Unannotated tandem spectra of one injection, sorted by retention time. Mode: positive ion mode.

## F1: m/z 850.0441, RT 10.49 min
strong (>30%): 807.997
medium (5-30%): 133.986 195.007 259.235 269.178 313.270 481.879 488.710 655.981 675.987 808.996 809.025 846.330 850.042

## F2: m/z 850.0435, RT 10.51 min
strong (>30%): 808.000 808.997
medium (5-30%): 124.942 204.097 426.752 437.209 453.793 461.116 675.973 732.839 768.969 804.784 810.005 848.457

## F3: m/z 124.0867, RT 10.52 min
strong (>30%): 124.087
medium (5-30%): 115.968

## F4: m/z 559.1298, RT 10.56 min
strong (>30%): 559.127
medium (5-30%): 172.964 208.100 284.026 289.835 294.137 302.056 385.806 452.105 460.678 468.092 482.740 497.008 539.851

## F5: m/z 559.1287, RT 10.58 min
strong (>30%): 559.128
medium (5-30%): 80.947 128.073 184.074 271.150 279.294 314.272 337.044 358.082 457.112 494.018 495.342 509.234 534.734

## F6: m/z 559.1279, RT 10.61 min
strong (>30%): 559.130
medium (5-30%): 179.067 190.972 285.009 301.052 355.197 372.094 374.100 408.078 425.238 490.722 511.891 515.220 557.560

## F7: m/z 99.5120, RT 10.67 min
strong (>30%): 78.997 88.005 97.009

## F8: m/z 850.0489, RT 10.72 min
strong (>30%): 807.992 850.054
medium (5-30%): 304.154 471.210 481.004 636.316 675.983 707.437 732.116 744.353 808.994 809.843 827.848 847.868

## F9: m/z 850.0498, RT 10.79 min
strong (>30%): 808.003 808.989 850.054
medium (5-30%): 173.086 184.071 249.169 395.195 523.946 565.335 576.275 644.826 655.975 678.327 844.966

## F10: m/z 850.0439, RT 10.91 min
strong (>30%): 807.991 850.034
medium (5-30%): 110.068 120.078 136.077 234.963 248.262 359.967 382.189 449.964 494.048 575.513 808.989 847.846

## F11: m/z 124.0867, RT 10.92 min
strong (>30%): 124.086
weak (<5%): 77.062

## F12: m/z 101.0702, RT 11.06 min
strong (>30%): 101.070
medium (5-30%): 98.010

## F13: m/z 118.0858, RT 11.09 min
strong (>30%): 118.086
medium (5-30%): 112.955

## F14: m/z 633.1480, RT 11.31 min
strong (>30%): 633.150
medium (5-30%): 373.098
weak (<5%): 137.106 211.092 225.012 258.841 280.343 300.060 347.343 371.094 372.130 374.101 437.204 570.623

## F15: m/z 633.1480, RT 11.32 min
strong (>30%): 633.150
weak (<5%): 173.020 223.040 223.060 224.061 225.052 281.018 285.038 300.062 357.070 372.100 373.099 374.091 446.104

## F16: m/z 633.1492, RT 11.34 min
strong (>30%): 633.150
medium (5-30%): 373.098
weak (<5%): 223.066 224.064 225.063 299.076 357.072 358.067 371.105 372.107 374.103 445.117 447.115 631.438

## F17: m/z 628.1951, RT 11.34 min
strong (>30%): 223.065 225.044 285.011 299.061 355.070 371.103
medium (5-30%): 167.057 224.063 226.039 286.015 356.068 357.067 360.021 372.103

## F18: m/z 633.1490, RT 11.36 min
strong (>30%): 633.150
medium (5-30%): 373.098
weak (<5%): 225.041 266.994 301.058 301.084 355.060 356.070 361.024 371.099 372.093 374.096 447.118 549.375

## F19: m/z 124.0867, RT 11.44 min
strong (>30%): 124.087
weak (<5%): 83.062

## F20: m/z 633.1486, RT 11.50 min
strong (>30%): 633.151
medium (5-30%): 226.923 299.064 301.066 361.020 429.119 616.479 630.259
weak (<5%): 185.893 223.069 328.056 374.090 589.004 631.433

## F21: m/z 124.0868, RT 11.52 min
strong (>30%): 124.086
medium (5-30%): 83.061

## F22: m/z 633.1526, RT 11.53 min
strong (>30%): 633.148
medium (5-30%): 184.888 223.076 266.025 268.965 284.121 300.044 303.083 319.023 357.014 358.059 372.098 373.101 523.101

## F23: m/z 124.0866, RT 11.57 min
strong (>30%): 124.086
medium (5-30%): 123.095 124.038
weak (<5%): 123.040 123.964

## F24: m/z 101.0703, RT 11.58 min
strong (>30%): 101.070
medium (5-30%): 98.010

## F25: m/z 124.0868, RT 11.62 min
strong (>30%): 124.087
medium (5-30%): 123.092 124.039
weak (<5%): 123.055 124.061

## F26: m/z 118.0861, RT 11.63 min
strong (>30%): 118.087
medium (5-30%): 102.932

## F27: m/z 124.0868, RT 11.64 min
strong (>30%): 124.087
weak (<5%): 115.967

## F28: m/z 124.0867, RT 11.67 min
strong (>30%): 124.086
weak (<5%): 107.062

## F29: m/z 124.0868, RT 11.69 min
strong (>30%): 124.086
weak (<5%): 108.047

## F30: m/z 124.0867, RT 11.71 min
strong (>30%): 124.088
weak (<5%): 116.972

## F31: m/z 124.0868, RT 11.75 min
strong (>30%): 124.088
weak (<5%): 83.060

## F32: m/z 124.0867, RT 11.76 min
strong (>30%): 124.086
weak (<5%): 116.974

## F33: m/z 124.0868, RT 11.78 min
strong (>30%): 124.087
weak (<5%): 83.062

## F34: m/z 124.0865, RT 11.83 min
strong (>30%): 124.088
weak (<5%): 107.062

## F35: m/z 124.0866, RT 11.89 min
strong (>30%): 124.087
medium (5-30%): 123.092 124.040

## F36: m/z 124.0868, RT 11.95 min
strong (>30%): 124.086
weak (<5%): 107.064

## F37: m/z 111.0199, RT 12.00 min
strong (>30%): 88.004 97.008 106.016
medium (5-30%): 83.995 98.008 100.011 101.092 105.055 109.019

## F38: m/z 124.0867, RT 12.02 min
strong (>30%): 124.086
weak (<5%): 97.076

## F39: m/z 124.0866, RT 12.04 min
strong (>30%): 123.091 124.087
medium (5-30%): 124.037

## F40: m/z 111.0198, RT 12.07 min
strong (>30%): 93.883 97.009 106.014 107.012
medium (5-30%): 88.105 98.007 100.014

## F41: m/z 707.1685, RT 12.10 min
strong (>30%): 707.165
weak (<5%): 188.100 223.064 250.900 266.996 285.011 300.057 304.000 313.269 357.054 372.101 373.098 430.082 447.120

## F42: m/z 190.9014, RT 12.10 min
strong (>30%): 84.046 125.072 148.085 165.110 167.055

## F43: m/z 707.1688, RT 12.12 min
strong (>30%): 707.168
weak (<5%): 131.077 284.811 287.004 303.027 340.304 357.065 360.028 371.103 372.120 431.083 465.141 677.336 697.985

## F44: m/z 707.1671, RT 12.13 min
strong (>30%): 707.167
weak (<5%): 175.131 215.900 225.067 297.078 307.955 357.071 360.026 372.095 373.096 431.090 690.998 699.215 705.210

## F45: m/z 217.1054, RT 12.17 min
strong (>30%): 217.103
medium (5-30%): 91.975 137.098 148.938 151.936 158.032
weak (<5%): 80.944

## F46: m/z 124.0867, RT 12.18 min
strong (>30%): 124.086
weak (<5%): 83.061

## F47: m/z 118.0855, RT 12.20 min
strong (>30%): 118.086
medium (5-30%): 117.957
weak (<5%): 116.972

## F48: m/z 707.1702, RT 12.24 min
strong (>30%): 707.168
medium (5-30%): 359.020 679.457 704.551
weak (<5%): 87.043 129.103 184.888 201.124 315.107 346.800 366.050 447.108 556.482 705.318

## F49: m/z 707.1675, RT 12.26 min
strong (>30%): 707.169
medium (5-30%): 177.159 184.891 190.979 201.128 216.912 297.067 322.832 337.059 339.306 538.823 563.537 674.430 705.466

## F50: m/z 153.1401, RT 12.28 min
strong (>30%): 153.138
medium (5-30%): 152.076 153.032 153.073

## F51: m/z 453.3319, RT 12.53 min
strong (>30%): 187.038 453.330
medium (5-30%): 158.954 188.039 216.925 242.839 282.814 284.815 285.803 314.918 316.851 402.772 403.061 448.092

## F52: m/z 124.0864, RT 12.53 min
strong (>30%): 124.086
weak (<5%): 84.053

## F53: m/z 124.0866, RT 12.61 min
strong (>30%): 124.087
weak (<5%): 97.074

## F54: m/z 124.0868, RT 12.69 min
strong (>30%): 124.087
medium (5-30%): 123.091
weak (<5%): 124.040 124.158

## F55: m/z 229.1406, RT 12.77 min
strong (>30%): 184.891 186.983 229.139
medium (5-30%): 90.974 119.976 134.956 138.902 142.997 163.964

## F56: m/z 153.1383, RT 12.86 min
strong (>30%): 153.111 153.139
medium (5-30%): 152.117 152.145 153.064

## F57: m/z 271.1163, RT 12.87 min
strong (>30%): 271.117
medium (5-30%): 134.999 208.920 230.140 232.066 232.132

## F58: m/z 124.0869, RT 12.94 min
strong (>30%): 124.087
weak (<5%): 82.940

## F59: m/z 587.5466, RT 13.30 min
strong (>30%): 587.547
weak (<5%): 80.944 82.944 190.899 251.087 274.992 284.820 310.308 377.266 391.443 418.772 420.885 515.263 585.117

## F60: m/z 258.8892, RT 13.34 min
strong (>30%): 90.976
medium (5-30%): 190.013 190.899 224.169 236.004 257.146 257.170
weak (<5%): 225.080 236.889

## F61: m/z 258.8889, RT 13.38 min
strong (>30%): 90.976
medium (5-30%): 176.081 178.119 186.959 187.087 200.111 212.113 219.096 257.128

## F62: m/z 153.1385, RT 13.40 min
strong (>30%): 152.116 153.139
medium (5-30%): 152.087 153.062 153.110

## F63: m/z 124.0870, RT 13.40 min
strong (>30%): 123.091 124.086
medium (5-30%): 124.037
weak (<5%): 123.051 123.963

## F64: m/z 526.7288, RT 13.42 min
strong (>30%): 190.903
medium (5-30%): 158.967 174.056 184.893 191.904 192.908 203.929 208.915 226.946 322.987 356.830 357.151 392.010 523.628

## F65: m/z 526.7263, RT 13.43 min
strong (>30%): 190.902
medium (5-30%): 115.966 158.967 188.072 206.916 208.911 271.978 284.809 303.117 326.944 359.804 362.929 523.615 524.318

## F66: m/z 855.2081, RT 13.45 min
strong (>30%): 855.211
medium (5-30%): 371.098 721.741 853.569
weak (<5%): 284.814 301.055 373.117 445.131 446.118 467.303 626.622 771.648 814.475 816.222

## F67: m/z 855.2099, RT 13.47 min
strong (>30%): 855.210
medium (5-30%): 145.082 446.112 651.034 747.694 809.073 819.373 829.898 842.564
weak (<5%): 174.958 327.247 344.768 795.502 853.598

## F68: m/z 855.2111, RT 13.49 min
strong (>30%): 855.207
medium (5-30%): 191.896 223.070 357.072 359.010 450.951 523.372 539.736 642.929 752.402 772.328 792.329 821.971 851.827

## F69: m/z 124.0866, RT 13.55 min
strong (>30%): 124.086
weak (<5%): 106.960

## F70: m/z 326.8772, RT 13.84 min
strong (>30%): 90.976 158.963
medium (5-30%): 160.038 185.093 230.166 232.959 233.899 243.887 251.914 259.079 261.892 279.915 280.873 284.914

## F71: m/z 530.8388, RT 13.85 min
strong (>30%): 226.951
medium (5-30%): 90.977 158.961 190.025 200.954 210.923 282.815 297.005 335.314 335.774 362.926 420.787 485.935 486.907

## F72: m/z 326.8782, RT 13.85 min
strong (>30%): 90.976 158.964 261.892
medium (5-30%): 78.031 92.979 161.100 190.905 203.896 222.848 263.897 279.903 300.117 302.138 325.127

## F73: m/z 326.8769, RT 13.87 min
strong (>30%): 90.976 158.965
medium (5-30%): 158.019 158.931 161.020 184.204 188.030 243.890 245.852 261.894 263.881 281.908 284.807 314.045

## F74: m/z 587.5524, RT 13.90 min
strong (>30%): 587.550
medium (5-30%): 216.928
weak (<5%): 82.950 90.974 184.885 188.954 217.008 226.954 418.267 420.959 453.138 517.852 547.030 584.484

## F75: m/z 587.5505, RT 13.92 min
strong (>30%): 587.549
weak (<5%): 170.031 190.906 216.933 228.998 238.926 250.862 277.917 337.948 352.903 486.831 493.180 519.055 584.382

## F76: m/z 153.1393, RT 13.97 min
strong (>30%): 153.140
medium (5-30%): 95.058

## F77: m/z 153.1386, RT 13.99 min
strong (>30%): 153.137
medium (5-30%): 136.110

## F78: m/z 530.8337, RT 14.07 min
strong (>30%): 226.954
medium (5-30%): 80.949 90.975 158.971 160.036 224.239 255.948 328.231 336.807 359.947 361.942 372.264 459.231 465.747

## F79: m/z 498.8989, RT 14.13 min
strong (>30%): 158.960 226.951
medium (5-30%): 162.040 184.883 252.874 270.783 270.971 294.948 298.026 298.958 362.894 362.917 385.914 430.901

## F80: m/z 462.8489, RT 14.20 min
strong (>30%): 158.963 226.950
medium (5-30%): 90.975 120.986 158.017 184.889 224.946 243.956 293.045 294.944 326.041 341.193 397.232 461.172

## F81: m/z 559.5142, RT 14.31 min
strong (>30%): 559.514
medium (5-30%): 226.952
weak (<5%): 90.976 132.962 158.961 162.053 170.027 175.028 216.911 285.823 331.089 347.224 434.993 488.732

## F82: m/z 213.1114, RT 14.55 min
strong (>30%): 213.113
medium (5-30%): 172.079

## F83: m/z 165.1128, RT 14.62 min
strong (>30%): 123.092 124.086 148.087
medium (5-30%): 81.040 96.076 107.062 125.070 149.093

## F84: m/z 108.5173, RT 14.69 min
strong (>30%): 78.025 86.991 88.002 96.007 96.935 97.946 98.013 100.014 106.015 106.906

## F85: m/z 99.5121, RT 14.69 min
strong (>30%): 88.004 97.009
medium (5-30%): 78.998 89.005 98.005

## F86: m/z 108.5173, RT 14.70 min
strong (>30%): 87.003 98.012
medium (5-30%): 88.022 89.002 92.949 96.006 97.013 100.018 101.007 106.021

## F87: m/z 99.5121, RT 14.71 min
strong (>30%): 88.004 97.009
medium (5-30%): 78.998 87.003 96.009 98.006

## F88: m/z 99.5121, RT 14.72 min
strong (>30%): 87.003 88.005 96.009 97.009
medium (5-30%): 79.000 90.948 98.007
weak (<5%): 97.968

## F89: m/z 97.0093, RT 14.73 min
strong (>30%): 86.006 87.003
medium (5-30%): 85.006 95.017

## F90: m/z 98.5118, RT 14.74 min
strong (>30%): 87.004 96.009
medium (5-30%): 86.005 88.004 97.011
weak (<5%): 95.012

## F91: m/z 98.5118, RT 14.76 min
strong (>30%): 87.004 96.009
medium (5-30%): 77.998 86.006 95.013 97.010
weak (<5%): 90.947

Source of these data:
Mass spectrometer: maXis
Run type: blank
Method: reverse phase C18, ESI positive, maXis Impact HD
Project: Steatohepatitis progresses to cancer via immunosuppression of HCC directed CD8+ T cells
